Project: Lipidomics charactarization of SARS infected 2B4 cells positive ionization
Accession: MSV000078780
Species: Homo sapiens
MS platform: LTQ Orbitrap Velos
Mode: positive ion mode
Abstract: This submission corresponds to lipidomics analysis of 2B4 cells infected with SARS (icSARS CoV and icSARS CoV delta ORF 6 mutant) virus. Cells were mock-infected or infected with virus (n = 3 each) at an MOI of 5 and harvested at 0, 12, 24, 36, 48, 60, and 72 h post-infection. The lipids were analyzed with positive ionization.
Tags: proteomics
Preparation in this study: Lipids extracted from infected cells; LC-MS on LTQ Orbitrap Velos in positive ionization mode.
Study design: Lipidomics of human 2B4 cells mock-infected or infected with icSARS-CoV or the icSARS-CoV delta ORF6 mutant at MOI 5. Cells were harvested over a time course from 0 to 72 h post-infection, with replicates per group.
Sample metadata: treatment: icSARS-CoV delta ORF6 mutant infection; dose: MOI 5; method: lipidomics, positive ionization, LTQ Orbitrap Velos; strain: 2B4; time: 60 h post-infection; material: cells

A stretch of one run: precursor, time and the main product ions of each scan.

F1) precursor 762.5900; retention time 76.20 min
184.0101 100
184.9835 23
186.1317 10
378.3845 4
577.5864 27
621.6800 7
744.4637 6

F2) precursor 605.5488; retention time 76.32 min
135.0502 2
137.1432 2
149.1077 4
151.1339 3
165.1744 3
247.2602 8
249.2375 4
265.2165 52
266.2499 6
267.3006 23
321.2833 12
323.3288 2
341.3604 6
531.5743 6
549.4913 4
587.4850 2
588.4348 4
605.5551 100

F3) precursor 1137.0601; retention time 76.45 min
833.8688 6
834.8302 20
835.8162 26
861.8594 8
862.8713 52
863.8424 100

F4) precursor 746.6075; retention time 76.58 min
184.0201 100
184.9359 4
386.2951 3
604.9288 4
605.6052 84
703.5666 24
704.5311 4
729.2283 5

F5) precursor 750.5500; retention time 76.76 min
266.3140 3
359.4159 5
361.2604 15
364.2554 100
365.3220 7
366.2646 3
387.2618 37
390.2623 55
392.4193 17
609.6528 16
626.6589 6
707.6089 11
732.6059 32
733.5701 5

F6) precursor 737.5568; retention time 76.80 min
184.0612 11
185.9075 8
263.2667 100
301.3472 11
475.3394 38
529.3818 11
549.5229 9
569.7483 9
583.7576 15
591.5926 10
601.5941 21
613.5853 22
651.5032 14
663.5920 34
664.5479 9
677.5526 10
719.7169 44
720.4230 13

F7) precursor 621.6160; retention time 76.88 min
155.1220 44
183.2364 57
184.0593 31
191.2385 22
225.1669 45
239.1904 48
253.2839 48
309.3143 41
319.3464 66
325.3432 100
351.3999 23
365.3675 23
393.4345 26
565.3250 41
577.6791 27
586.3759 33
603.6187 87
604.5839 61

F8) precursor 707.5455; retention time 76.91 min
166.0303 4
184.0138 100
185.0564 23
479.4720 5
561.6632 7
580.5386 4
581.4805 7
583.4778 14
592.5048 9
633.6558 3
649.5144 4
665.1648 3
689.6033 8
690.6095 4

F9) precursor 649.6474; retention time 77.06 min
141.1885 24
155.1667 37
169.1547 34
183.2113 35
184.1223 39
197.2309 33
211.2179 38
225.2178 26
239.2761 45
253.2777 44
267.3113 29
281.1765 17
297.2421 56
337.3933 70
375.4033 96
393.4042 100
631.6100 45
632.5826 47

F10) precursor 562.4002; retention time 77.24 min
255.2532 13
265.1873 10
279.3164 10
280.3010 9
308.2837 8
375.1599 9
385.3737 13
391.2368 18
437.4134 11
453.4119 7
509.5141 8
517.4033 8
521.0184 7
526.7038 11
529.5613 10
544.3726 100
545.4044 60
553.9192 19

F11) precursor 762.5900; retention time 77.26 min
184.0389 100
185.0511 29
185.9857 9
378.3420 4
577.5730 32
621.6791 6
744.6906 4

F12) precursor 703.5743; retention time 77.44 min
184.0461 100
339.3732 4
340.3792 3
364.2225 13
365.2567 19
391.4599 7
419.4521 5
605.6978 3
685.7363 23

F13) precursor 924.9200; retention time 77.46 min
299.0884 17
303.1558 23
415.3459 12
517.5641 18
539.7611 15
577.4795 15
579.6513 36
587.3275 12
605.5876 69
606.6083 12
651.7235 23
664.8238 64
665.6899 100
839.7417 30
865.6952 22
906.5576 20
907.7648 89
916.6772 14

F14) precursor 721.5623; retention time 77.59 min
184.0250 100
469.3694 10
470.2555 8
575.8522 7
576.7186 6
592.4756 7
594.4551 7
595.3704 98
596.4285 22
597.6135 23
605.7828 7
606.5230 76
623.6320 6
661.5284 29
677.6824 7
685.7870 7
703.6671 14
704.4695 26

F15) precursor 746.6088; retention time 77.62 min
184.0481 100
605.6307 96
703.5402 16
704.6982 3
729.3226 5

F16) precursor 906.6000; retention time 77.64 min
210.2596 8
577.5363 13
579.6459 10
604.5960 19
605.5684 63
606.6468 18
607.6574 44
624.9884 11
633.4314 29
646.6104 21
652.2006 10
679.6799 7
770.6666 13
784.5881 8
821.6367 100
878.9142 9
889.8820 45
890.5845 13

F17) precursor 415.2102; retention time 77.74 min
91.1176 4
119.0461 100
127.0367 8
133.0696 5
277.1350 10
279.1573 3
295.1127 24
397.1949 7

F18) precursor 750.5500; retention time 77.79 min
266.2125 5
292.3301 4
359.2995 6
361.3668 23
364.2671 100
365.3683 13
366.3546 6
387.2685 47
390.2651 75
391.0063 6
392.3835 28
507.6136 4
609.5715 14
626.5616 9
627.6071 4
732.5817 43
733.5540 8

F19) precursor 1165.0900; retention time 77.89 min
861.8760 15
862.8787 60
863.8452 91
889.9444 13
890.8883 56
891.8909 100

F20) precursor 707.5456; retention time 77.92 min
184.0182 100
185.1311 21
451.3833 4
524.6175 3
549.5083 3
561.6667 7
570.0514 5
581.4011 5
583.5226 7
592.3936 4
647.6351 5
651.3618 4
661.5527 4
671.5109 4
689.6469 9

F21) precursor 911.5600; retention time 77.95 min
282.9574 28
627.6256 3
629.6489 13
649.5825 3
650.6664 11
651.5510 100
669.6691 4

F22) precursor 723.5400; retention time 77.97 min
249.3087 10
328.1648 5
364.2479 16
365.3523 12
439.3399 4
561.5385 5
572.5741 4
577.6235 10
597.5298 7
599.5388 100
608.5441 4
625.4781 8
663.5217 6
664.5730 15
668.2862 5
693.5336 8
705.6833 17
706.6824 10

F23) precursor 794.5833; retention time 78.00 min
184.0333 61
438.1808 8
457.3839 11
459.2615 17
495.4428 20
509.6576 12
521.5134 40
522.5098 9
523.5797 99
537.5618 18
549.5605 29
551.5758 23
635.1288 8
653.5996 100
735.6801 36
776.6819 9
777.6277 18
794.5900 45

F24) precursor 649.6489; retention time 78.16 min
155.1872 30
169.1446 27
183.1013 23
197.1671 19
211.2556 25
225.2642 29
239.0683 29
253.3181 19
309.3546 30
325.3327 19
339.2287 32
347.4146 28
365.3786 100
393.2881 23
519.2691 15
593.4370 52
631.7074 94
632.8104 34

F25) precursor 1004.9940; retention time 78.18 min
422.1862 30
476.4055 17
504.4341 20
607.6772 24
675.8681 32
694.8612 19
703.8427 35
719.6091 32
769.5301 16
840.9811 56
868.8877 24
872.6813 47
873.7472 31
899.0804 32
927.9340 24
967.3698 34
973.6693 58
986.9165 100

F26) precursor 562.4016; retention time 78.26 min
164.1824 10
252.1760 12
280.2821 12
281.2386 20
293.1366 17
310.2868 9
326.3929 13
394.3590 10
416.0753 15
430.3289 28
434.4475 10
440.9484 10
475.2403 10
502.5263 32
517.2460 11
527.2504 10
544.4681 100
545.4144 72

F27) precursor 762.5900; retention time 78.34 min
184.0157 100
185.0057 22
186.0583 11
378.2190 4
577.6204 23
621.6273 5
744.5958 3
745.5850 4

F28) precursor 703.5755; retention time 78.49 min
184.0150 100
339.3375 3
340.3078 5
364.2859 16
365.3074 13
685.6849 18

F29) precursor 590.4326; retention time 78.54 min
149.1338 3
227.2622 3
252.2826 3
435.3190 6
449.5120 3
503.4941 3
508.2799 3
555.3782 4
572.6089 12
573.3638 100

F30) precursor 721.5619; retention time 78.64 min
183.9951 100
185.0235 13
297.8323 7
443.3678 5
459.3769 5
469.2541 15
579.6754 7
580.6697 6
595.4081 86
596.4294 15
597.6915 12
605.9702 22
606.5858 20
657.4211 5
661.5956 44
678.5083 5
703.5167 12
704.5082 22

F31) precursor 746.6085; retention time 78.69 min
183.9964 100
184.9440 4
605.5730 96
703.5118 20
704.5801 3
729.8445 3

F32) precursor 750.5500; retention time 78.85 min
184.1108 5
359.2797 10
361.3378 42
364.2109 100
365.1994 11
366.3044 5
385.1785 4
387.2791 54
390.2781 73
392.2847 24
507.5583 3
609.5186 20
626.6758 6
645.9308 4
690.6190 5
707.6418 16
732.5484 33
733.5016 13

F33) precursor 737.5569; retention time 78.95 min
263.2647 100
319.2955 10
419.2910 9
457.2526 10
475.3077 13
596.6169 9
601.5032 9
607.8207 8
611.4171 11
613.6416 16
653.5578 12
663.4094 29
664.4123 26
683.6847 9
692.6649 11
703.8640 9
719.5096 36
720.5386 18

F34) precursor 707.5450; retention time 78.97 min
184.0202 100
185.0693 19
186.0500 6
440.3427 5
561.6206 5
580.4221 4
581.3981 14
587.6075 3
591.1439 4
592.4587 7
650.7277 3
689.6117 15
690.5610 6

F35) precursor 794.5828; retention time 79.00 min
183.9806 75
457.4034 4
459.2478 7
495.5118 20
507.2015 4
521.5091 35
523.4691 76
535.4925 21
537.5878 11
538.4377 6
549.5704 25
551.5433 12
614.7534 12
635.7203 6
653.6004 100
735.6587 36
776.5909 9
777.6536 15

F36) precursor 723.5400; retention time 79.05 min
249.2790 5
359.3334 5
364.3786 15
365.3916 12
441.5181 4
577.5968 8
597.4587 10
599.5264 100
600.4313 5
608.6478 4
663.5761 5
664.5635 7
680.5175 4
693.5583 4
695.5533 5
704.8959 8
705.7111 14
706.6922 7

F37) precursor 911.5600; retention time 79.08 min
282.9527 36
629.6051 19
649.5245 6
650.5251 8
651.5781 100
669.6646 6

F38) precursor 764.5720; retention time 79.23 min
164.0995 6
184.1630 9
185.0306 7
378.3645 37
387.3557 12
462.9934 9
493.4849 22
521.4288 13
552.4853 10
579.5187 16
623.5634 100
663.5870 7
704.3967 10
705.5654 19
721.5891 10
738.2615 6
746.7065 39
747.4958 19

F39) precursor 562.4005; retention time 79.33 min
224.1669 25
235.2460 12
238.2628 21
265.2072 12
279.3053 14
281.1276 19
437.3357 13
449.3602 13
450.4794 16
459.1750 19
499.1840 18
502.9139 22
527.0146 33
535.4048 12
544.5262 100
545.5046 28
552.8439 19
553.9256 30

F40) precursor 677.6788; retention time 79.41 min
155.1316 24
169.2076 21
183.2144 21
184.0849 23
211.2504 22
267.2759 27
281.1889 20
298.3236 16
308.2830 19
325.3919 23
337.3757 36
375.4458 53
383.1667 16
393.3801 88
617.5054 49
621.4648 81
659.4317 83
660.5538 100

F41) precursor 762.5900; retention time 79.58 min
184.0190 100
185.0364 21
186.1384 7
378.3591 7
577.5177 28
621.6483 9
719.5850 6
744.8366 3

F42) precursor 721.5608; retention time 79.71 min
177.1719 4
184.0316 64
185.0832 10
343.1656 3
465.4393 3
484.1896 3
575.7347 4
580.5988 6
581.8672 4
585.3549 4
595.4223 100
596.3589 10
597.5982 30
606.4413 46
661.4977 21
703.6506 11
704.6553 17
713.1050 4

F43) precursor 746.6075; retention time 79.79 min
184.0185 100
605.5974 86
703.5317 17
729.7569 3

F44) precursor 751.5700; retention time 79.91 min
277.3157 9
327.7953 13
361.2994 20
362.3770 12
364.3077 100
365.3335 88
387.3499 33
388.4501 48
390.3046 42
391.4135 42
392.3318 28
393.2724 22
610.5081 43
627.6801 18
653.7032 9
708.6794 9
733.7766 31
735.0475 11

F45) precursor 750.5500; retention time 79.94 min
359.2739 9
361.3371 16
364.2527 100
365.3225 11
366.3109 4
387.2823 45
390.2952 72
392.3566 20
479.4858 3
493.4841 3
609.6644 28
626.5192 9
668.6246 3
707.0729 6
707.6982 8
732.7086 20

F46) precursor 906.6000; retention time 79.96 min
402.1869 10
565.7651 12
574.6328 13
577.8593 26
579.5587 16
605.5659 93
606.5901 17
607.6824 51
623.5962 17
633.6970 32
640.5721 14
646.6333 43
649.7802 21
747.6274 30
821.6244 100
847.6121 22
888.7532 24
889.7407 68

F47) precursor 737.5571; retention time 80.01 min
217.2595 11
229.0858 11
263.2402 100
265.2742 9
401.2224 10
466.4848 15
475.3541 28
498.4534 22
583.4538 11
592.1022 24
597.5895 11
601.7095 35
608.5583 22
663.5455 63
695.8308 16
719.1781 24
719.8651 23
720.5577 25

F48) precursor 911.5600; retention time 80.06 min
282.9518 33
627.3536 4
629.5748 17
649.6320 7
650.5635 6
651.6517 100
669.5900 4

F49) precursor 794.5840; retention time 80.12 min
184.0708 50
437.2493 8
457.2826 9
459.2841 16
464.2866 7
495.5408 10
521.5590 25
523.5375 67
535.5303 19
537.4974 11
549.5062 25
551.6097 20
622.5379 6
636.0073 7
653.5952 100
735.5630 44
776.4991 13
777.6115 11

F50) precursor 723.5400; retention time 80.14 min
186.0866 3
310.2581 3
360.3318 5
364.2902 14
365.3253 8
577.6038 8
599.6271 100
625.6364 10
663.5434 4
664.5765 9
679.6478 5
680.4970 4
681.5372 7
705.9587 35
706.6677 18

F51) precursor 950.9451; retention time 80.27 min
466.2209 35
546.7951 41
551.6063 29
565.6991 45
584.4246 34
621.3577 37
631.6393 81
649.6022 29
677.7346 80
682.6714 44
691.7389 69
709.3416 50
726.6173 35
848.2743 29
865.7037 41
866.4222 36
932.5981 62
933.7839 100

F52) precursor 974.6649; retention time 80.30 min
577.2627 49
627.5978 37
631.6232 38
650.6724 37
655.6229 76
675.8508 61
677.6036 43
689.5148 27
709.6832 24
753.6913 31
827.5599 27
838.8033 43
854.9418 25
889.4536 56
915.5432 25
932.5976 69
938.6770 63
956.9553 100

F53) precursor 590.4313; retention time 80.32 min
307.2095 3
308.3251 6
530.6438 4
556.6108 3
572.5313 16
573.4213 100

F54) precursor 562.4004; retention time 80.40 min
251.1449 17
270.2575 33
299.2794 15
337.0903 15
419.2902 22
448.2002 18
459.4024 24
475.2267 16
477.2977 18
481.2108 14
498.0545 15
500.7525 27
503.4010 16
526.3436 27
534.6108 15
544.5344 100
545.3425 35
556.3547 24

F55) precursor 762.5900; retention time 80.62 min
184.0249 100
185.0269 26
186.1345 17
577.6001 20
621.5814 5
744.5842 7

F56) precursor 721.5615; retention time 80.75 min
184.0946 100
185.1255 18
469.2961 7
483.3867 5
552.6847 5
573.7374 5
575.5925 5
578.7195 7
580.6182 24
595.4125 85
596.3603 6
597.6602 44
606.4792 69
630.3814 9
661.4417 14
686.7040 8
703.7369 13
704.6132 32

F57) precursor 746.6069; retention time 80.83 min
184.0186 100
605.6107 95
703.4960 16
704.5801 4
728.4836 4
729.5922 3

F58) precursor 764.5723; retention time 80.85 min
184.0854 25
373.2474 9
378.2424 21
465.5065 6
467.5494 7
481.4149 6
493.4473 23
495.5253 6
521.7455 8
547.4507 6
579.6807 17
609.6362 6
622.5699 8
623.6064 100
705.7151 11
721.6062 18
746.7671 7
747.7995 9

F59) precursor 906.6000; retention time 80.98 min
286.9894 9
548.5576 7
579.8624 9
581.1085 9
605.5798 33
606.5896 21
607.8202 13
619.3964 7
624.3522 8
634.5398 13
645.6913 8
646.6146 25
647.6682 8
675.5623 10
723.6666 9
770.4660 12
821.7003 100
889.8577 19

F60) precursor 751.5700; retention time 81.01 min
277.3109 8
361.2170 16
362.2960 15
364.2737 100
365.2756 82
387.4034 29
388.2407 36
390.3430 62
391.3100 63
392.3733 23
393.3710 37
499.5244 7
607.5236 8
610.6510 26
627.6738 20
692.5084 8
708.6845 9
733.6823 100

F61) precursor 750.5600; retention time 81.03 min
359.2686 11
361.3686 15
364.2520 100
365.2455 4
366.2094 4
386.2856 4
387.3112 58
390.2830 62
392.3696 19
479.4844 5
609.7254 6
626.6180 7
707.5966 6
732.5137 28
733.2817 5

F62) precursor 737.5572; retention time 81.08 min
184.0879 10
185.2252 11
186.2368 9
263.2903 100
265.3069 15
301.3415 21
303.2244 9
401.2432 8
473.3759 14
475.4093 13
597.4771 13
601.6061 16
608.4717 15
611.4019 12
650.6376 15
663.6812 21
719.5016 26
720.6756 19

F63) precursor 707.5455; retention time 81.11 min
166.2170 7
184.1517 100
185.1422 12
217.1060 5
328.2567 5
367.1031 4
435.4231 4
454.1987 5
465.5623 5
524.7249 5
566.5995 10
580.2733 8
583.6387 17
592.5872 6
609.6033 5
647.2122 6
689.4849 14
690.5528 5

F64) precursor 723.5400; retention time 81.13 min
364.3264 11
365.3209 7
386.2944 3
577.6422 9
597.4073 8
599.5616 100
625.6147 11
705.6442 5
706.5271 7

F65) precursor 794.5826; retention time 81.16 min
184.1104 46
457.3122 15
459.2898 17
465.3781 8
521.5138 36
523.5870 78
535.6185 24
537.5819 10
549.6262 30
551.4845 16
577.5346 9
611.6246 9
652.5535 7
653.5899 100
735.5896 57
736.6920 7
776.6493 15
777.6774 23

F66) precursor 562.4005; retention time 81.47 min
202.0854 7
237.2910 8
279.2765 13
280.2433 8
281.2351 7
290.0158 9
352.1828 8
475.3011 8
503.7337 20
504.3524 8
505.2463 9
506.4024 10
516.6191 11
518.3875 9
526.6071 8
544.5285 100
545.3568 63
553.8088 21

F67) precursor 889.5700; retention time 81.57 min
283.0452 35
285.2199 11
286.9570 14
341.4144 18
505.3079 36
589.7309 12
590.5524 14
607.7639 28
627.5615 10
628.6967 15
629.6224 100
758.6529 49
762.8046 27
829.7911 10
858.4408 12
871.6498 27
872.5162 23
873.1973 15

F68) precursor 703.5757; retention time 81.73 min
184.0426 100
340.3938 4
364.2567 20
365.2516 15
605.6438 4
685.6694 24
686.6439 3

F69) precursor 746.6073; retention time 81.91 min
184.0275 100
184.9416 3
386.3279 3
463.2883 3
605.5890 93
703.5784 23
704.6151 3
729.7171 6

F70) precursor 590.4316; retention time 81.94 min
191.1704 4
249.0463 4
265.2742 3
291.1677 3
513.2760 4
530.2211 5
571.8495 4
572.5986 15
573.4041 100
581.1766 5

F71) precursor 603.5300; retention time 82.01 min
137.1418 4
149.0965 6
163.0639 8
165.1299 6
247.2823 28
263.2025 10
265.2039 100
303.3496 5
313.2637 4
319.3094 13
321.2451 28
339.3823 7
341.3553 38
519.3851 4
529.5710 12
547.7062 5
585.5082 8
586.4900 7

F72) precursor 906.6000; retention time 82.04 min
283.3340 12
286.9033 10
565.5930 8
578.7277 9
605.6110 24
606.7708 11
607.6885 12
624.4594 10
633.5867 17
645.5426 21
646.5530 23
647.5894 8
770.7288 12
819.6306 12
821.5552 100
822.2364 11
847.7999 11
889.7632 39

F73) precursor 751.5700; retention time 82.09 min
347.2649 14
361.2633 13
362.3052 28
364.3306 100
365.2457 95
387.4228 27
388.3991 37
390.3408 99
391.2950 39
392.3706 28
393.3586 19
466.3453 13
610.5977 20
627.5821 58
653.6215 16
708.5961 13
732.5540 15
733.6760 93

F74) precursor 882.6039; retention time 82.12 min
283.0732 15
287.0355 16
580.5535 22
581.6559 11
597.6575 9
599.5751 20
600.5816 10
601.3577 11
605.6163 8
608.7197 8
609.7260 7
621.6352 7
622.5039 100
625.5662 18
641.5303 7
795.7371 7
847.6657 8
864.4183 17
